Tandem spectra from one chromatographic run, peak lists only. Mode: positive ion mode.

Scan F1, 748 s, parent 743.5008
281.051 = 19.0, 299.063 = 14.3, 359.024 = 9.4, 372.235 = 16.2, 380.316 = 11.4, 390.251 = 11.0, 420.811 = 10.4, 442.323 = 9.3, 504.098 = 11.7, 732.510 = 12.1, 739.020 = 9.3, 739.500 = 12.1, 740.669 = 18.3, 740.701 = 9.7, 741.028 = 17.8, 741.539 = 12.4, 741.618 = 20.1, 743.499 = 100.0

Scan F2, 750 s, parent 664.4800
232.133 = 11.6, 278.138 = 10.1, 325.149 = 10.8, 357.263 = 9.4, 380.197 = 14.4, 388.226 = 12.2, 390.269 = 9.4, 405.207 = 9.4, 407.255 = 10.1, 436.270 = 10.9, 441.240 = 9.7, 552.350 = 17.5, 645.457 = 9.7, 660.489 = 10.2, 661.448 = 28.1, 661.504 = 29.4, 662.497 = 46.5, 664.475 = 100.0

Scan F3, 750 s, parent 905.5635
139.138 = 8.0, 285.113 = 8.6, 303.123 = 11.3, 321.129 = 10.8, 331.116 = 10.7, 349.127 = 17.7, 370.167 = 9.0, 423.200 = 9.0, 790.473 = 7.8, 842.570 = 10.3, 845.541 = 8.7, 846.562 = 9.0, 901.559 = 10.0, 901.603 = 13.4, 902.592 = 63.9, 903.597 = 33.0, 903.738 = 8.1, 905.561 = 100.0

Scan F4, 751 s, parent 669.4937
135.079 = 8.3, 138.063 = 4.2, 177.129 = 4.3, 218.108 = 4.8, 358.222 = 6.0, 372.238 = 8.7, 373.247 = 4.2, 388.226 = 8.1, 390.249 = 16.2, 391.247 = 4.8, 420.233 = 6.1, 652.489 = 4.3, 654.499 = 5.6, 666.511 = 4.2, 667.351 = 4.8, 667.427 = 5.0, 667.495 = 13.0, 669.490 = 100.0

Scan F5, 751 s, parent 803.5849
146.116 = 7.3, 215.138 = 7.6, 222.137 = 7.6, 311.115 = 5.7, 326.160 = 9.9, 333.303 = 7.5, 338.278 = 7.3, 413.269 = 7.5, 495.266 = 6.9, 507.274 = 19.0, 545.397 = 6.2, 547.275 = 9.6, 565.283 = 8.3, 593.411 = 9.6, 740.567 = 8.8, 801.506 = 8.5, 801.571 = 21.4, 803.585 = 100.0

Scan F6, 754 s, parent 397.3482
93.071 = 4.5, 97.063 = 18.3, 105.066 = 10.5, 109.065 = 25.8, 135.114 = 4.2, 147.116 = 6.9, 159.114 = 5.3, 163.147 = 4.3, 175.116 = 5.2, 191.115 = 4.1, 215.175 = 4.6, 217.162 = 4.8, 252.183 = 4.1, 255.214 = 4.3, 271.208 = 4.1, 295.240 = 5.8, 299.234 = 4.4, 397.346 = 100.0

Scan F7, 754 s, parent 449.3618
139.084 = 5.5, 149.023 = 15.1, 208.088 = 8.1, 341.271 = 6.0, 404.334 = 4.7, 406.320 = 10.1, 410.195 = 6.6, 423.328 = 8.3, 432.345 = 7.7, 433.446 = 5.2, 447.275 = 5.2, 447.346 = 4.9, 449.360 = 100.0

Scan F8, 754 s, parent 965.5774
146.118 = 5.7, 401.282 = 6.5, 406.250 = 5.7, 446.294 = 7.2, 447.331 = 7.5, 463.310 = 9.1, 525.253 = 15.4, 533.344 = 5.8, 551.350 = 9.8, 552.353 = 9.0, 569.284 = 7.6, 659.370 = 9.3, 907.652 = 7.2, 960.688 = 6.1, 961.676 = 12.8, 963.598 = 31.2, 963.701 = 11.2, 965.566 = 100.0

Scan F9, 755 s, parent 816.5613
213.094 = 10.2, 219.106 = 9.1, 259.097 = 13.1, 277.106 = 16.5, 287.087 = 20.7, 293.170 = 9.7, 295.121 = 11.6, 305.102 = 26.7, 306.108 = 11.1, 323.111 = 24.7, 647.372 = 10.5, 706.526 = 12.6, 756.537 = 13.1, 759.508 = 16.2, 760.506 = 20.5, 813.566 = 15.6, 814.554 = 31.2, 816.560 = 100.0

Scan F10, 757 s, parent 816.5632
237.109 = 11.3, 259.096 = 27.8, 277.108 = 14.7, 287.091 = 11.4, 305.104 = 27.6, 323.113 = 46.1, 362.161 = 15.8, 587.359 = 12.9, 594.402 = 10.6, 644.412 = 12.9, 647.390 = 18.2, 706.528 = 10.4, 756.527 = 20.0, 759.490 = 18.8, 760.507 = 11.4, 813.550 = 19.9, 814.554 = 21.3, 816.560 = 100.0

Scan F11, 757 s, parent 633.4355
122.095 = 9.6, 141.054 = 7.0, 248.131 = 9.0, 262.250 = 8.1, 297.114 = 6.1, 376.233 = 10.9, 379.193 = 8.7, 455.240 = 8.7, 521.303 = 18.0, 522.316 = 11.9, 523.324 = 14.4, 524.324 = 14.5, 531.356 = 6.1, 586.535 = 6.7, 614.447 = 6.9, 630.465 = 12.1, 631.435 = 20.2, 633.435 = 100.0

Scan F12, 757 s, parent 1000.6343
243.136 = 6.0, 299.062 = 4.9, 307.140 = 8.4, 335.125 = 6.7, 349.123 = 5.5, 355.077 = 7.8, 394.224 = 7.0, 404.204 = 6.0, 416.199 = 5.4, 426.205 = 5.2, 444.204 = 14.1, 445.209 = 6.7, 831.505 = 7.3, 940.619 = 5.9, 941.609 = 9.5, 997.652 = 7.4, 998.675 = 6.0, 1000.630 = 100.0

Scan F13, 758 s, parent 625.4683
152.050 = 0.8, 221.048 = 1.3, 223.056 = 0.8, 229.787 = 0.8, 258.184 = 0.8, 311.287 = 1.1, 338.193 = 0.8, 343.219 = 1.0, 388.364 = 0.8, 389.362 = 1.1, 425.288 = 1.4, 473.207 = 0.8, 494.342 = 0.9, 542.005 = 0.8, 610.435 = 0.7, 622.352 = 0.7, 623.504 = 0.8, 625.465 = 100.0

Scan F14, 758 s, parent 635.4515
133.096 = 3.2, 181.164 = 3.9, 284.259 = 3.7, 337.120 = 3.2, 353.241 = 7.0, 376.229 = 4.8, 393.195 = 4.0, 450.259 = 5.5, 521.305 = 9.5, 522.309 = 4.6, 523.323 = 18.3, 612.352 = 4.2, 631.474 = 3.4, 631.516 = 5.7, 632.451 = 4.8, 632.637 = 3.3, 633.431 = 45.8, 635.447 = 100.0

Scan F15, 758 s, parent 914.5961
261.110 = 11.9, 305.106 = 19.6, 351.103 = 20.4, 400.172 = 12.2, 418.190 = 22.0, 419.185 = 12.5, 552.273 = 13.6, 579.251 = 14.3, 639.277 = 13.6, 854.577 = 13.6, 855.577 = 18.3, 856.595 = 14.9, 857.617 = 15.2, 858.616 = 21.5, 899.559 = 13.6, 910.677 = 13.0, 911.588 = 20.2, 914.591 = 100.0

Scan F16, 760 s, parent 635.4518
108.078 = 6.3, 149.102 = 7.3, 152.069 = 8.1, 347.107 = 11.0, 376.229 = 12.4, 377.228 = 14.0, 409.181 = 11.1, 521.306 = 6.1, 522.327 = 11.0, 523.321 = 15.5, 531.415 = 10.5, 553.391 = 11.5, 580.365 = 7.3, 632.407 = 14.1, 632.460 = 22.7, 633.344 = 9.6, 633.438 = 57.8, 635.448 = 100.0

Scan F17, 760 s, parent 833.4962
227.139 = 7.9, 257.242 = 12.1, 315.173 = 7.0, 401.259 = 18.5, 413.750 = 7.0, 419.282 = 10.7, 463.299 = 12.8, 464.309 = 10.0, 499.242 = 10.5, 506.661 = 8.0, 525.262 = 9.8, 543.255 = 8.1, 811.606 = 7.0, 830.444 = 8.1, 830.504 = 7.1, 830.692 = 7.2, 831.591 = 7.6, 833.495 = 100.0

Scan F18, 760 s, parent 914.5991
293.101 = 6.3, 321.141 = 10.4, 344.189 = 8.4, 351.107 = 6.1, 378.189 = 6.2, 391.280 = 5.9, 400.178 = 9.4, 418.187 = 5.9, 419.182 = 10.7, 531.247 = 6.7, 745.480 = 8.2, 854.573 = 8.0, 855.575 = 8.9, 899.564 = 11.2, 911.660 = 10.1, 912.587 = 6.1, 912.666 = 10.3, 914.594 = 100.0

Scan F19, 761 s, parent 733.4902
189.090 = 4.4, 205.087 = 3.3, 207.100 = 9.4, 217.082 = 5.2, 233.079 = 5.4, 235.098 = 8.1, 261.074 = 7.8, 279.087 = 24.8, 280.091 = 8.8, 297.098 = 8.8, 561.337 = 9.5, 562.342 = 5.6, 617.400 = 3.6, 621.359 = 4.4, 673.465 = 18.0, 730.521 = 9.1, 731.520 = 7.9, 733.487 = 100.0

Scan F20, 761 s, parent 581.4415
116.049 = 2.1, 172.116 = 1.7, 173.109 = 1.1, 236.067 = 1.4, 243.731 = 1.4, 300.174 = 2.1, 338.311 = 2.0, 381.264 = 1.5, 382.270 = 1.1, 533.421 = 1.7, 540.207 = 4.6, 541.211 = 2.4, 542.203 = 3.1, 543.209 = 1.6, 573.587 = 1.2, 578.436 = 1.3, 579.409 = 1.4, 581.438 = 100.0

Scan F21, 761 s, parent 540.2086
116.053 = 18.7, 118.046 = 5.6, 151.117 = 5.9, 172.116 = 20.3, 173.122 = 4.6, 264.265 = 9.0, 282.282 = 4.1, 285.239 = 8.7, 372.020 = 3.8, 504.481 = 4.6, 537.259 = 3.9, 537.339 = 6.0, 538.368 = 5.2, 538.502 = 6.6, 538.571 = 6.6, 540.207 = 100.0

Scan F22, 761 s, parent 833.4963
136.079 = 6.1, 252.183 = 6.6, 303.103 = 6.2, 305.177 = 6.9, 316.191 = 6.4, 357.248 = 6.8, 358.240 = 8.3, 401.259 = 7.3, 419.276 = 14.7, 420.288 = 9.2, 463.302 = 14.1, 464.303 = 10.5, 557.289 = 6.1, 558.863 = 6.2, 765.574 = 6.8, 830.568 = 9.2, 831.585 = 11.1, 833.492 = 100.0

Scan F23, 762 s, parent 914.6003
326.175 = 9.4, 336.161 = 6.9, 354.176 = 9.1, 360.180 = 9.3, 378.200 = 5.9, 400.181 = 7.0, 418.188 = 16.3, 481.247 = 6.8, 639.288 = 7.2, 802.476 = 6.7, 854.576 = 12.7, 855.590 = 8.2, 856.581 = 7.1, 858.628 = 6.0, 900.559 = 6.3, 902.590 = 6.2, 912.665 = 12.3, 914.595 = 100.0

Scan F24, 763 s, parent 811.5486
144.091 = 7.6, 146.120 = 12.5, 161.044 = 7.5, 188.089 = 7.6, 247.202 = 10.0, 279.093 = 7.3, 323.120 = 9.0, 363.183 = 6.6, 507.176 = 7.5, 507.330 = 16.5, 553.386 = 8.3, 555.398 = 6.8, 587.283 = 22.4, 699.425 = 11.4, 700.421 = 11.7, 808.610 = 7.9, 809.535 = 13.8, 811.542 = 100.0

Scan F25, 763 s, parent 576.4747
92.120 = 9.2, 105.000 = 18.2, 111.115 = 17.8, 159.115 = 7.1, 227.200 = 52.3, 228.202 = 6.2, 237.122 = 7.0, 276.183 = 7.6, 291.196 = 10.7, 345.211 = 11.1, 531.409 = 100.0, 532.411 = 49.6, 533.404 = 12.8, 540.200 = 6.0, 573.394 = 8.4, 574.418 = 7.7, 574.491 = 8.4, 574.819 = 13.0

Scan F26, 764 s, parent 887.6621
207.142 = 4.8, 291.240 = 5.9, 326.095 = 6.2, 342.203 = 4.4, 463.111 = 4.0, 472.328 = 4.0, 605.305 = 4.6, 608.301 = 5.8, 626.872 = 4.1, 638.487 = 4.1, 723.477 = 5.4, 775.532 = 16.0, 776.531 = 5.9, 777.539 = 4.0, 883.651 = 4.1, 884.584 = 4.0, 885.586 = 7.2, 887.656 = 100.0

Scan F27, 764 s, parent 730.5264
189.099 = 8.5, 205.087 = 17.8, 217.086 = 9.4, 233.079 = 14.5, 251.090 = 12.0, 261.076 = 19.6, 279.085 = 50.6, 280.088 = 9.9, 297.095 = 10.1, 368.388 = 100.0, 449.213 = 11.0, 561.340 = 12.9, 618.399 = 9.0, 621.355 = 9.4, 673.468 = 25.3, 674.470 = 10.6, 728.508 = 14.9, 730.521 = 45.5

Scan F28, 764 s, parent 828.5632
184.075 = 18.8, 302.174 = 8.2, 334.164 = 18.3, 374.159 = 9.6, 391.224 = 8.5, 464.301 = 7.9, 497.320 = 7.7, 656.411 = 10.8, 658.413 = 8.4, 666.611 = 7.3, 716.422 = 10.9, 718.438 = 7.4, 719.453 = 9.3, 768.539 = 12.8, 770.543 = 15.2, 825.547 = 10.6, 826.712 = 7.8, 828.559 = 100.0

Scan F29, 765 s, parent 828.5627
170.056 = 7.0, 277.107 = 10.8, 288.162 = 9.8, 295.120 = 7.5, 328.154 = 10.1, 332.146 = 8.1, 334.164 = 24.5, 374.159 = 11.8, 462.392 = 9.3, 656.420 = 9.4, 717.442 = 7.3, 718.451 = 7.4, 764.547 = 7.3, 768.533 = 13.9, 769.540 = 11.7, 770.557 = 9.6, 825.629 = 8.1, 828.561 = 100.0

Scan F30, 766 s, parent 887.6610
185.131 = 3.8, 358.247 = 3.8, 368.393 = 8.7, 371.237 = 5.4, 388.234 = 4.0, 533.294 = 4.0, 607.260 = 4.8, 608.266 = 5.0, 624.434 = 5.6, 653.322 = 6.1, 663.385 = 5.1, 775.532 = 14.8, 776.544 = 8.3, 777.533 = 3.9, 883.585 = 4.2, 885.559 = 5.5, 885.658 = 3.7, 887.658 = 100.0

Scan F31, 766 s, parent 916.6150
299.723 = 10.7, 303.137 = 13.2, 305.103 = 16.3, 311.111 = 10.7, 312.150 = 10.5, 333.098 = 11.1, 360.179 = 13.4, 363.147 = 10.8, 378.193 = 18.7, 553.394 = 11.7, 749.518 = 11.0, 796.556 = 9.9, 856.586 = 23.3, 857.598 = 17.4, 912.658 = 10.3, 913.624 = 11.2, 914.600 = 69.5, 916.611 = 100.0

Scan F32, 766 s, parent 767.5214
125.000 = 5.6, 205.175 = 5.9, 368.393 = 19.7, 369.397 = 6.8, 463.303 = 13.5, 500.521 = 6.2, 526.265 = 7.9, 543.268 = 32.7, 544.268 = 14.4, 588.544 = 5.9, 655.399 = 31.1, 657.401 = 7.7, 763.533 = 6.3, 764.539 = 9.4, 765.484 = 10.7, 765.539 = 6.5, 765.655 = 5.7, 767.520 = 100.0

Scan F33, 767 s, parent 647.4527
190.122 = 9.2, 193.049 = 8.1, 224.108 = 5.8, 229.068 = 9.1, 277.174 = 6.5, 286.145 = 12.8, 327.310 = 6.8, 356.206 = 8.9, 370.222 = 6.0, 371.221 = 8.3, 388.231 = 22.6, 389.232 = 8.5, 390.244 = 23.4, 391.250 = 16.9, 535.327 = 11.0, 644.458 = 5.9, 645.490 = 14.3, 647.451 = 100.0

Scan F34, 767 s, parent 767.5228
368.383 = 20.2, 369.392 = 21.0, 370.389 = 9.1, 394.408 = 9.5, 395.405 = 14.4, 396.330 = 9.3, 396.409 = 10.4, 463.301 = 31.1, 543.270 = 42.5, 655.393 = 33.7, 655.453 = 11.2, 656.395 = 12.9, 657.398 = 10.7, 763.581 = 13.1, 764.542 = 15.1, 764.629 = 12.7, 765.514 = 19.8, 767.520 = 100.0

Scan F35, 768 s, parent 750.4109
495.294 = 4.1, 693.353 = 5.0, 694.359 = 2.7, 695.346 = 2.8, 709.383 = 100.0, 710.387 = 50.0, 711.382 = 49.1, 712.383 = 26.0, 713.383 = 4.5

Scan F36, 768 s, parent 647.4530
190.122 = 2.2, 211.061 = 4.6, 229.068 = 2.0, 245.118 = 2.4, 370.218 = 2.2, 388.234 = 4.8, 390.247 = 4.2, 423.195 = 5.8, 424.200 = 2.0, 441.292 = 2.0, 518.350 = 2.1, 535.325 = 15.1, 536.332 = 3.7, 537.335 = 3.1, 587.423 = 2.7, 644.465 = 2.2, 645.486 = 2.8, 647.451 = 100.0

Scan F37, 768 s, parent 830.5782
277.109 = 13.2, 288.159 = 7.3, 295.119 = 26.3, 316.151 = 9.5, 334.168 = 15.9, 352.175 = 10.5, 374.160 = 7.9, 419.279 = 8.3, 463.302 = 9.7, 656.414 = 8.6, 658.431 = 11.7, 718.453 = 6.4, 768.541 = 13.9, 769.537 = 9.9, 770.550 = 13.2, 771.564 = 9.7, 828.562 = 77.0, 830.575 = 100.0

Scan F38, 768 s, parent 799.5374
99.049 = 6.1, 161.062 = 6.4, 167.141 = 5.8, 173.081 = 5.1, 221.227 = 4.6, 243.097 = 10.8, 313.274 = 7.2, 497.307 = 29.0, 498.318 = 11.0, 543.290 = 11.4, 544.296 = 5.0, 647.445 = 9.9, 756.348 = 5.9, 796.389 = 4.0, 799.534 = 100.0

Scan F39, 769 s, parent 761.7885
128.103 = 3.4, 130.165 = 3.4, 338.344 = 4.3, 362.190 = 4.2, 368.390 = 72.3, 369.393 = 16.7, 394.406 = 100.0, 395.408 = 14.0, 396.407 = 8.2, 426.212 = 4.5, 500.389 = 3.6, 521.279 = 3.5, 538.336 = 4.9, 675.923 = 3.6, 745.542 = 3.0, 758.538 = 5.1, 758.603 = 5.2, 759.573 = 13.2

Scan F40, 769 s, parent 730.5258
237.075 = 23.3, 239.093 = 29.0, 251.094 = 22.4, 279.084 = 69.7, 280.094 = 31.7, 294.135 = 25.2, 297.102 = 21.6, 298.100 = 20.7, 368.392 = 84.8, 391.283 = 31.9, 477.318 = 16.4, 561.344 = 14.7, 673.467 = 14.8, 674.468 = 18.6, 727.518 = 15.2, 728.003 = 19.7, 728.506 = 20.9, 730.528 = 100.0

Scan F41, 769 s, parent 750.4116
653.319 = 2.7, 693.350 = 4.9, 695.345 = 2.2, 709.382 = 100.0, 710.385 = 43.6, 711.382 = 54.9, 712.382 = 21.0, 713.386 = 4.6

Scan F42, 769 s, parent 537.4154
105.070 = 2.9, 254.247 = 4.2, 260.237 = 2.6, 264.269 = 7.2, 282.282 = 19.9, 283.282 = 4.3, 299.307 = 6.1, 310.316 = 3.7, 321.156 = 3.9, 321.236 = 3.2, 516.482 = 3.9, 517.387 = 2.6, 517.479 = 4.5, 534.393 = 5.1, 535.351 = 5.0, 535.391 = 3.9, 535.468 = 2.8, 537.412 = 100.0

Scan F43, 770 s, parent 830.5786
270.148 = 5.8, 277.106 = 12.6, 288.159 = 8.8, 295.118 = 14.9, 306.171 = 5.0, 316.152 = 6.9, 334.163 = 15.5, 353.176 = 7.9, 374.163 = 5.1, 463.301 = 4.9, 658.432 = 8.8, 716.436 = 6.0, 768.536 = 8.3, 769.549 = 5.6, 770.552 = 14.3, 771.562 = 6.3, 828.559 = 54.2, 830.577 = 100.0

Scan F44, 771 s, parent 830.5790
216.102 = 4.1, 277.110 = 5.5, 288.158 = 9.7, 295.118 = 8.4, 306.172 = 4.1, 316.155 = 5.2, 334.165 = 13.1, 352.183 = 4.2, 546.300 = 4.5, 658.430 = 12.5, 711.536 = 4.2, 718.452 = 5.2, 769.539 = 4.9, 770.550 = 14.6, 771.558 = 7.3, 772.564 = 4.4, 828.562 = 24.2, 830.574 = 100.0

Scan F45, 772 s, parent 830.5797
270.149 = 4.5, 277.109 = 9.5, 288.161 = 4.1, 306.170 = 5.3, 334.166 = 19.0, 335.169 = 6.7, 352.171 = 4.2, 486.281 = 4.8, 598.405 = 4.5, 658.428 = 7.4, 710.539 = 4.1, 719.463 = 3.9, 768.547 = 4.5, 770.556 = 13.5, 771.558 = 12.6, 827.629 = 5.2, 828.558 = 22.6, 830.575 = 100.0

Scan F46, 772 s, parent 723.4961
205.086 = 11.8, 223.094 = 7.0, 251.094 = 7.6, 269.103 = 6.6, 270.105 = 5.4, 381.225 = 8.1, 419.274 = 30.9, 420.284 = 10.0, 488.456 = 5.6, 499.244 = 56.9, 500.245 = 18.1, 501.249 = 4.8, 611.370 = 27.8, 612.373 = 13.8, 666.529 = 7.4, 721.477 = 10.6, 721.551 = 6.9, 723.492 = 100.0

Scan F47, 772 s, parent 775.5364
193.090 = 5.8, 195.145 = 6.6, 290.143 = 6.6, 301.198 = 6.9, 307.155 = 5.4, 337.221 = 6.6, 371.210 = 6.5, 496.440 = 6.8, 533.282 = 7.7, 645.399 = 6.8, 663.406 = 16.2, 664.413 = 8.1, 719.455 = 7.1, 772.538 = 15.3, 773.028 = 11.9, 773.364 = 5.1, 773.573 = 20.9, 775.533 = 100.0

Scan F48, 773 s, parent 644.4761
213.077 = 29.8, 356.203 = 31.9, 370.217 = 32.1, 372.236 = 23.2, 388.229 = 86.1, 389.233 = 23.8, 390.248 = 100.0, 391.250 = 34.3, 423.199 = 21.0, 439.210 = 20.6, 473.202 = 20.4, 477.316 = 14.9, 535.324 = 45.3, 536.329 = 15.9, 537.337 = 20.7, 642.396 = 17.1, 642.531 = 16.3, 644.474 = 24.0

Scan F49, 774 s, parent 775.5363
129.057 = 7.6, 146.116 = 7.0, 310.168 = 5.2, 372.239 = 6.5, 390.268 = 5.4, 495.285 = 6.2, 533.276 = 10.3, 645.388 = 5.2, 663.405 = 36.5, 664.417 = 6.4, 771.584 = 5.4, 772.544 = 8.0, 772.606 = 8.7, 773.014 = 7.9, 773.360 = 7.5, 773.502 = 10.1, 773.576 = 17.5, 775.532 = 100.0

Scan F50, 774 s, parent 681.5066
181.159 = 100.0, 182.162 = 12.5, 223.170 = 8.0, 259.243 = 8.3, 298.217 = 9.9, 375.248 = 21.5, 398.179 = 8.1, 437.189 = 8.1, 455.217 = 28.5, 478.821 = 9.1, 567.340 = 14.3, 568.340 = 11.7, 622.465 = 33.4, 623.477 = 11.0, 677.450 = 8.6, 678.457 = 27.4, 679.471 = 29.8, 681.505 = 16.3

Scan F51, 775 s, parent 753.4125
631.431 = 2.3, 653.317 = 2.2, 693.348 = 6.0, 694.350 = 3.6, 695.348 = 4.1, 709.380 = 100.0, 710.384 = 65.4, 711.380 = 99.3, 712.382 = 39.4, 713.382 = 7.6, 749.506 = 4.5, 750.516 = 3.2

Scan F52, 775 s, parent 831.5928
260.105 = 4.3, 277.109 = 4.0, 288.157 = 4.4, 289.167 = 5.6, 295.117 = 10.3, 316.154 = 5.0, 334.164 = 8.6, 401.267 = 4.7, 463.298 = 4.2, 486.284 = 4.5, 658.424 = 5.2, 718.457 = 6.2, 719.466 = 9.8, 721.486 = 4.0, 770.556 = 6.4, 828.554 = 13.6, 829.598 = 19.0, 831.592 = 100.0

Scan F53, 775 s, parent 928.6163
327.182 = 6.1, 344.184 = 10.4, 345.186 = 4.4, 354.168 = 4.6, 372.178 = 9.5, 373.184 = 3.6, 390.191 = 9.9, 391.196 = 5.5, 756.478 = 3.2, 757.467 = 3.3, 808.559 = 4.6, 868.594 = 12.1, 869.617 = 4.3, 925.548 = 3.5, 925.636 = 4.3, 926.583 = 4.8, 926.662 = 6.6, 928.613 = 100.0

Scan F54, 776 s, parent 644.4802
97.012 = 5.2, 211.062 = 10.8, 358.221 = 4.1, 363.173 = 4.5, 370.220 = 5.8, 371.221 = 6.0, 372.234 = 12.9, 388.230 = 12.6, 389.231 = 9.4, 390.246 = 100.0, 391.248 = 23.5, 392.249 = 5.2, 423.197 = 7.6, 473.197 = 4.7, 535.326 = 11.8, 536.326 = 6.1, 642.412 = 4.1, 642.535 = 4.8

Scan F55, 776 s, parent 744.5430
187.075 = 11.5, 205.087 = 19.2, 223.095 = 17.2, 233.081 = 32.9, 251.091 = 100.0, 252.094 = 9.2, 269.102 = 57.4, 270.106 = 9.1, 308.148 = 8.8, 515.333 = 11.3, 572.391 = 11.8, 575.356 = 21.2, 684.515 = 12.4, 687.480 = 27.9, 688.489 = 10.6, 709.378 = 35.2, 742.521 = 13.6, 744.538 = 64.3

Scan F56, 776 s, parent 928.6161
293.162 = 4.7, 326.175 = 7.7, 328.188 = 5.2, 344.185 = 11.2, 345.189 = 9.5, 354.175 = 7.7, 355.171 = 4.9, 372.178 = 13.3, 373.188 = 5.8, 390.192 = 16.9, 391.189 = 6.1, 408.200 = 7.8, 756.468 = 6.1, 868.592 = 18.6, 870.606 = 6.9, 871.612 = 4.7, 926.658 = 14.1, 928.612 = 100.0

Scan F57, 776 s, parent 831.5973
259.096 = 8.0, 277.109 = 9.3, 288.154 = 6.3, 295.117 = 11.7, 296.122 = 7.4, 314.138 = 5.4, 334.165 = 9.2, 338.226 = 6.4, 350.166 = 6.1, 538.371 = 5.3, 607.350 = 5.6, 658.433 = 5.7, 719.464 = 17.3, 720.471 = 9.8, 771.551 = 5.8, 828.561 = 17.5, 829.592 = 43.6, 831.593 = 100.0

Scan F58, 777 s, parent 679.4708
194.123 = 6.9, 236.152 = 5.0, 296.187 = 4.5, 359.027 = 7.9, 375.251 = 28.0, 376.256 = 11.3, 429.087 = 4.8, 455.217 = 99.7, 456.220 = 23.3, 544.459 = 6.3, 545.467 = 4.9, 567.339 = 28.9, 568.344 = 5.7, 622.448 = 5.8, 676.508 = 6.3, 676.845 = 4.8, 677.461 = 7.1, 679.467 = 100.0

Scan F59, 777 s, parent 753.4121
325.086 = 3.3, 693.351 = 6.1, 694.354 = 2.6, 695.346 = 5.2, 696.349 = 2.0, 709.380 = 100.0, 710.383 = 60.8, 711.382 = 76.6, 712.383 = 34.9, 713.385 = 6.9, 714.378 = 2.3, 749.507 = 10.1, 750.518 = 4.5, 751.525 = 3.0

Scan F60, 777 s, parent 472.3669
116.052 = 16.1, 117.057 = 2.9, 118.051 = 3.6, 146.113 = 3.8, 172.117 = 10.1, 173.123 = 3.8, 195.132 = 3.5, 386.699 = 3.6, 469.324 = 2.9, 470.343 = 5.9, 470.466 = 3.7, 472.366 = 100.0

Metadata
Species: Cyanobacteria
MS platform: maXis
Preparation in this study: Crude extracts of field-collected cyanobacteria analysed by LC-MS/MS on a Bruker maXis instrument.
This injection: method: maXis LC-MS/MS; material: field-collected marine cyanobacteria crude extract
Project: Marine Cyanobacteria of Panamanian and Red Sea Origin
